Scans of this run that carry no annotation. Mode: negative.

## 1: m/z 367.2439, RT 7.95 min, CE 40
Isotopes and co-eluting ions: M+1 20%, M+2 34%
large [over 15%] | 59.0509 301.8030 314.8844 349.7090

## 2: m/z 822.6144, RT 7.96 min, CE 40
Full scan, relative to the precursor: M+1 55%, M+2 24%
large [over 15%] | 61.9871
small [up to 15%] | 225.1711 230.0694 291.3194 297.0431 301.7969 315.8536 682.9662

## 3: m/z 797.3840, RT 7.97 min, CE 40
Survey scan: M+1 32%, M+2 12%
large [over 15%] | 61.9870
small [up to 15%] | 64.3859 66.1769 104.6861 301.8031 717.6321

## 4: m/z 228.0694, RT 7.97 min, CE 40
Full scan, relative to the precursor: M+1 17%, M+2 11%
large [over 15%] | 92.0495 141.0005 156.0117 228.0696
small [up to 15%] | 197.9799

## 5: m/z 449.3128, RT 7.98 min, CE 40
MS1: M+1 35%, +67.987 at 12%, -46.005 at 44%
large [over 15%] | 53.9734 147.1241 229.1703 301.7593 301.7986

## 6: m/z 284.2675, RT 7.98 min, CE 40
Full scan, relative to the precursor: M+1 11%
large [over 15%] | 284.2671
small [up to 15%] | 53.2661 65.8791 68.1104 97.5092 150.3711 174.0901 255.1433

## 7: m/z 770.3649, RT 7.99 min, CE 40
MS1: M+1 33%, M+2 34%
large [over 15%] | 56.0387 128.1020 139.9158 301.8033 308.3392 380.3204 432.9425

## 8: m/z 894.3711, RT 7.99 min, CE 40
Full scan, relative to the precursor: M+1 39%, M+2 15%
large [over 15%] | 115.9196 190.9235 267.8748 301.7780 734.3000

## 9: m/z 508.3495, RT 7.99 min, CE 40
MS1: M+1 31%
large [over 15%] | 61.9870 81.0796 181.9545 279.8471 301.7852

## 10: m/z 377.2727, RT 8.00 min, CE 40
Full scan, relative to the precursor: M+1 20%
large [over 15%] | 119.0327 220.0931 301.7697 301.8115

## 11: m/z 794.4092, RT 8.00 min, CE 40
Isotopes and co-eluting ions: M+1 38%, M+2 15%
large [over 15%] | 59.0125
small [up to 15%] | 107.9705 113.9779 145.0115 149.8512 169.1257 169.8993 171.1494 203.7632 231.0162 234.8809 248.7207 272.7903 301.8013

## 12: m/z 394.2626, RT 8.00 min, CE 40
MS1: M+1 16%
large [over 15%] | 59.0125 61.9871 137.9230 301.8076 363.3030

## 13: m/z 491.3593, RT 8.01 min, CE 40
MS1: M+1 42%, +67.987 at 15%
large [over 15%] | 67.9583 86.0213 111.9894 224.0911 301.7837

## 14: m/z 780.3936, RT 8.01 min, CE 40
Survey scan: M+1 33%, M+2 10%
large [over 15%] | 61.9870
small [up to 15%] | 58.7055 63.7218 64.3056 84.2778 120.5911 155.3963 301.7748

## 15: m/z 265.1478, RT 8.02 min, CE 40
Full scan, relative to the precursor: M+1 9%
large [over 15%] | 96.9589 265.1479
small [up to 15%] | 64.9861 72.9540

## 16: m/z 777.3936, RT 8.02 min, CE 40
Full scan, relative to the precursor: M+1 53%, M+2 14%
large [over 15%] | 179.9636 262.0012 301.7631 301.8053 360.3099 627.5255

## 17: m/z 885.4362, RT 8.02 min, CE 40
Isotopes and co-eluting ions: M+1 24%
large [over 15%] | 61.9870
small [up to 15%] | 86.0216 105.1001 301.7825 312.6681

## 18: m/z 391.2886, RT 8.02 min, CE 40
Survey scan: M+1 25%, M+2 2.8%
large [over 15%] | 59.0126
small [up to 15%] | 331.2671

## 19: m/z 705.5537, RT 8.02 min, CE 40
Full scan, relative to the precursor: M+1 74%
large [over 15%] | 59.0125 171.1251 301.7978 627.5214 645.5297

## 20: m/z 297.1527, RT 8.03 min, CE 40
large [over 15%] | 183.0112 297.1528
small [up to 15%] | 59.0407 184.0173 197.0258

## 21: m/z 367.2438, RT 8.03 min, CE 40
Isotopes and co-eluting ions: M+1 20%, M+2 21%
large [over 15%] | 78.9753 174.9921 241.2644 259.7972 301.7862

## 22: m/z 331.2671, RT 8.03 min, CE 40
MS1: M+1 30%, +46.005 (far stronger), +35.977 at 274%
large [over 15%] | 295.2450 313.2565 331.2669
small [up to 15%] | 59.0126 126.9992

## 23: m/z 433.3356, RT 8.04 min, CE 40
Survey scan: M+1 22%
large [over 15%] | 59.0127 154.1869 207.1068 228.2769 301.7787

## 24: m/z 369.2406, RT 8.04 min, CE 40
large [over 15%] | 55.6480 69.4933 93.4447 164.5799 301.7997

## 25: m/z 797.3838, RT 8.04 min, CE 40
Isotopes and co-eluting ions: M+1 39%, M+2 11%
large [over 15%] | 61.9870

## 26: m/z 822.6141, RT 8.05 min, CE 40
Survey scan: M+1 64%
large [over 15%] | 61.9870
small [up to 15%] | 67.0902 84.8775 301.7957

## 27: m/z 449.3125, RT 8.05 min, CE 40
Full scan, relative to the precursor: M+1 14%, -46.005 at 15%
large [over 15%] | 68.3322 68.4907 72.3638 82.9651 89.7788 107.2930 141.4208 217.0038

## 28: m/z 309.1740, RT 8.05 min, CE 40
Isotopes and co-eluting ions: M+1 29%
large [over 15%] | 96.9589 309.1750
small [up to 15%] | 79.0580 200.9826 284.8790 301.7748 301.8072

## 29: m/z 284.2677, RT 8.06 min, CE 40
large [over 15%] | 284.2673
small [up to 15%] | 51.1943 53.3942 64.8296 89.3539 90.0353 136.6090 170.3282

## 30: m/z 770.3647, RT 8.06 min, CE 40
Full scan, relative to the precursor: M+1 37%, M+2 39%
large [over 15%] | 105.1456 136.8398 187.9702 301.8002 306.2911

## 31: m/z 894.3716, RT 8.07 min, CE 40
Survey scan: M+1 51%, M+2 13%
large [over 15%] | 66.9058 115.9198 158.9740 174.2168 227.8604 266.7712 301.7780 332.3288 500.9552 646.5290 663.3870

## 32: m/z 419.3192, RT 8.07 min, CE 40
large [over 15%] | 53.0345 59.0126 78.0958 87.0167 247.1031 301.8085 332.8637

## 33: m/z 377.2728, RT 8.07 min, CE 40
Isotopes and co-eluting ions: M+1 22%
large [over 15%] | 54.2069 301.7933

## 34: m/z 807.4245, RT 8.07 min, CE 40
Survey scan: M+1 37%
large [over 15%] | 61.9871 301.7911
small [up to 15%] | 116.0053 144.1103 402.3367 437.7391 666.8663

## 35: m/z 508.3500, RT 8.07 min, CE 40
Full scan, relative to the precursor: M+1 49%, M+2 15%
large [over 15%] | 61.9870 139.9785 301.7892 405.0937 481.6687

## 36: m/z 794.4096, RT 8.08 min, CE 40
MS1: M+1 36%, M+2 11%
large [over 15%] | 59.0125
small [up to 15%] | 132.8797 198.0418 301.7892 481.1353 726.5433

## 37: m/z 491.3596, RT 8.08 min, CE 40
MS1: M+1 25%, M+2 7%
large [over 15%] | 93.1072 221.0189 281.0898 301.7951 315.7397 442.4474

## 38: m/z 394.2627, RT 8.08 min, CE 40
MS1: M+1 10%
large [over 15%] | 59.0125 61.9870 152.1019 201.2147 301.7757 310.8937
small [up to 15%] | 91.1119

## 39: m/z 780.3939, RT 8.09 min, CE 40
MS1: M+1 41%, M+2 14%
large [over 15%] | 61.9871 301.7732 301.8100
small [up to 15%] | 86.0231 169.0489 213.8411 234.2023 330.3404 488.2389 500.0499 538.8240

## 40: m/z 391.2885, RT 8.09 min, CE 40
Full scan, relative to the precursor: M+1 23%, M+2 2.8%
large [over 15%] | 59.0125
small [up to 15%] | 301.7944 331.2671

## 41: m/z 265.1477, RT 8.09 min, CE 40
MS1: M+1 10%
large [over 15%] | 96.9589 265.1481
small [up to 15%] | 57.0821 129.8972

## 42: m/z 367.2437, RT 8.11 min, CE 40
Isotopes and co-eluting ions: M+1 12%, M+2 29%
large [over 15%] | 69.9680 103.0747 103.9011 164.0009 202.9876 241.1797 325.2968 336.9153

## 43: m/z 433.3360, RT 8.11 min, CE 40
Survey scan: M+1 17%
large [over 15%] | 59.0127 74.0669 140.1047 301.7809

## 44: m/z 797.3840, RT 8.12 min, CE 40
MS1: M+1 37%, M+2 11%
large [over 15%] | 61.9870
small [up to 15%] | 301.7980 668.1496

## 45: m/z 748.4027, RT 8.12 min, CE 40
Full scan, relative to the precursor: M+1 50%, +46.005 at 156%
large [over 15%] | 61.9871 423.4203 748.4025
small [up to 15%] | 126.9840 301.7861 602.0761

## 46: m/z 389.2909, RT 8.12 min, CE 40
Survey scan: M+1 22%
large [over 15%] | 55.9363 59.0128 221.2018 247.8608 270.7487 301.7870 306.0279

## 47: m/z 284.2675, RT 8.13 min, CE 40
large [over 15%] | 284.2673
small [up to 15%] | 75.9981 101.0159 236.1574 243.9971

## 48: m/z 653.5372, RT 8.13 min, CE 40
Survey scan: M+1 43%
large [over 15%] | 54.9872 59.0127 185.0326 216.0189 278.9866 301.7805

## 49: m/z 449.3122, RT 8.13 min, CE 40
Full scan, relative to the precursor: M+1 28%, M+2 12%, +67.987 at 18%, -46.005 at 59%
large [over 15%] | 121.8896 127.0325 253.9444 301.7975 342.1327 446.7485

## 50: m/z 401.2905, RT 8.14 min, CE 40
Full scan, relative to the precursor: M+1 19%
large [over 15%] | 73.2478 87.9458 170.6678 301.7887

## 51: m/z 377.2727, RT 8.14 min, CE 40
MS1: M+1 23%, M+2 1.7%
large [over 15%] | 62.9067 216.9564 301.7737 301.8094

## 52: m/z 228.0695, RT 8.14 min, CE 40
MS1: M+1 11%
large [over 15%] | 141.0005 156.0116 228.0698
small [up to 15%] | 92.0494 108.0205 110.9316

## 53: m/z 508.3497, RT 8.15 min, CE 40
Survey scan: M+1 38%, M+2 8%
large [over 15%] | 61.4768 61.9873 64.8694 79.4890 144.8778 201.7031 301.7896

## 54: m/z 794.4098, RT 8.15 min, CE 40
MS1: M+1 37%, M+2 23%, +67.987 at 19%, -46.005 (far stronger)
large [over 15%] | 59.0127 103.1146 301.7966 412.2261 435.1072 496.8617 566.0603

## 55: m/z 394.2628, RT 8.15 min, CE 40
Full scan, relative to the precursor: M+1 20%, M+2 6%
large [over 15%] | 61.9872 115.9573 137.0636 301.7994 341.7731 341.8279
small [up to 15%] | 86.1160 98.0357 134.8294

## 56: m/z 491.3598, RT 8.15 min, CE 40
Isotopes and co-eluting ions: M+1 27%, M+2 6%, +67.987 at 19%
large [over 15%] | 51.9709 65.0471 91.0955 301.7826

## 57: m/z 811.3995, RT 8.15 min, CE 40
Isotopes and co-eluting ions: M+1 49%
large [over 15%] | 58.9727 61.9868 88.0974 301.7841 423.4216 627.6827

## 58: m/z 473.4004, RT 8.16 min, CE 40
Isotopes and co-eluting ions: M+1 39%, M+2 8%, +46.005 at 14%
large [over 15%] | 473.3994
small [up to 15%] | 61.9873 219.2189 301.8038

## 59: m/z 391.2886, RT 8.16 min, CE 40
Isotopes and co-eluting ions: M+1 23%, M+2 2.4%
large [over 15%] | 59.0125
small [up to 15%] | 331.2665

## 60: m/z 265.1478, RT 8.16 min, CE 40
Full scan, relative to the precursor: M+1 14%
large [over 15%] | 96.9589 265.1482
small [up to 15%] | 53.9779 120.8433

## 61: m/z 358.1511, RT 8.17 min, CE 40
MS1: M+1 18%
large [over 15%] | 59.0125 160.1218 184.0427 301.7949 341.7179 345.2385

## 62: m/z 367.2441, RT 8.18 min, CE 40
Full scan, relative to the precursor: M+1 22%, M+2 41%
large [over 15%] | 69.0057 202.9880 289.7129 301.8047 309.6783

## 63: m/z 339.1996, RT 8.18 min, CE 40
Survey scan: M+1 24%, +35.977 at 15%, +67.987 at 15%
large [over 15%] | 183.0110 339.1992
small [up to 15%] | 53.0303 82.9529 301.7842 319.3336

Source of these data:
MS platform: Thermo Q Exactive HF hybrid Orbitrap
Study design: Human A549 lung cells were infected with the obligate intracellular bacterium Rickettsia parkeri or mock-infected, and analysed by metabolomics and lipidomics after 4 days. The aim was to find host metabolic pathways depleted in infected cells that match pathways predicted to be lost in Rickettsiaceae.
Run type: blank
Dataset: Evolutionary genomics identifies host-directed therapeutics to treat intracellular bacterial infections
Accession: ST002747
